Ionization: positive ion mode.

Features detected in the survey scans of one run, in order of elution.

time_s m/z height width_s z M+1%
1086 166.449 1.4e1 3 - -
1086 183.971 1.4e1 5 - -
1086 156.970 2.3e1 5 - -
1086 249.389 1.3e1 6 - -
1087 244.866 1.8e1 6 - -
1087 108.959 1.3e1 4 - -
1087 241.389 1.3e1 4 - -
1087 363.797 3.1e1 3 - -
1087 223.906 2.1e1 3 - -
1087 136.458 1.5e1 6 - -
1088 408.791 3.8e1 5 - -
1088 218.871 1.1e1 5 - -
1088 305.879 4.2e1 5 - -
1088 318.798 1.9e1 4 - -
1088 350.874 1.4e1 5 - -
1089 259.883 3.0e1 8 - -
1089 247.865 2.0e1 7 - -
1089 100.506 1.9e1 5 - -
1089 210.923 2.2e1 4 - -
1089 144.939 1.9e1 9 - -
1089 254.870 1.1e1 4 - -
1090 194.923 1.3e1 4 - -
1090 412.748 2.0e1 4 - -
1091 131.929 2.0e1 6 - -
1091 306.869 1.6e1 6 - -
1093 386.834 1.8e1 5 - -
1093 131.933 1.3e1 5 - -
1093 117.964 1.2e1 4 - -
1093 103.954 1.2e1 3 - -
1094 114.970 4.4e1 5 - -
1094 153.945 1.7e1 4 - -
1094 126.967 1.3e1 3 - -
1094 182.979 5.5e1 6 - -
1094 143.957 3.6e1 6 - -
1096 135.942 1.6e1 5 - -
1097 193.918 6.0e1 3 - -
1097 186.957 5.5e1 5 - -
1097 338.841 4.8e1 10 - -
1099 156.969 1.5e1 7 - -
1100 144.983 1.3e1 4 - -
1100 140.952 1.2e1 5 - -
1100 117.939 2.9e1 4 - -
1100 263.861 2.6e1 6 - -
1102 275.891 2.4e1 6 - -
1102 305.884 1.3e1 4 - -
1102 145.931 4.4e1 3 - -
1103 262.863 1.5e1 4 - -
1103 100.934 1.5e1 7 - -
1103 126.957 1.5e1 5 - -
1103 112.955 1.5e1 4 - -
1104 186.954 5.0e1 8 - -
1104 159.965 4.4e1 8 - -
1104 182.983 3.4e1 6 - -
1104 146.939 1.3e1 8 - -
1105 310.849 2.1e1 7 - -
1105 259.885 1.5e1 4 - -
1105 163.940 1.3e1 12 - -
1105 111.973 2.5e1 4 - -
1106 155.000 1.1e1 6 - -
1106 143.958 3.9e1 5 - -
1106 135.947 2.0e1 8 - -
1107 142.964 3.1e1 4 - -
1107 310.842 1.4e1 6 - -
1107 363.793 1.2e1 3 - -
1108 145.936 4.6e1 7 - -
1108 100.934 1.8e1 6 - -
1109 182.978 3.1e1 10 - -
1109 163.938 1.5e1 7 - -
1110 258.884 4.8e1 6 - -
1111 186.958 4.5e1 12 - -
1111 263.866 2.0e1 3 - -
1111 115.969 1.8e1 5 - -
1111 235.875 1.4e1 4 - -
1111 262.863 1.2e1 4 - -
1112 112.962 1.8e1 9 - -
1112 128.952 5.9e1 8 - -
1113 154.970 1.5e1 7 - -
1113 145.931 4.4e1 5 - -
1113 146.937 2.2e1 6 - -
1114 100.931 2.0e1 7 - -
1115 118.943 5.7e1 35 - -
1116 139.966 3.1e1 5 - -
1117 338.844 2.0e1 11 - -
1119 246.865 2.3e1 9 - -
1119 143.959 4.3e1 7 - -
1121 100.934 2.1e1 7 - -
1121 146.936 2.0e1 3 - -
1121 159.971 2.7e1 4 - -
1121 112.959 1.4e1 16 - -
1122 142.960 2.7e1 5 - -
1122 135.945 3.5e1 19 - -
1123 114.971 2.0e1 3 - -
1124 107.952 2.3e1 16 - -
1126 158.964 7.4e1 3 - -
1127 146.937 2.3e1 8 - -
1128 145.931 4.4e1 5 - -
1128 143.959 4.1e1 7 - -
1129 114.977 1.3e1 5 - -
1129 117.932 3.7e1 4 - -
1130 186.957 3.6e1 16 - -
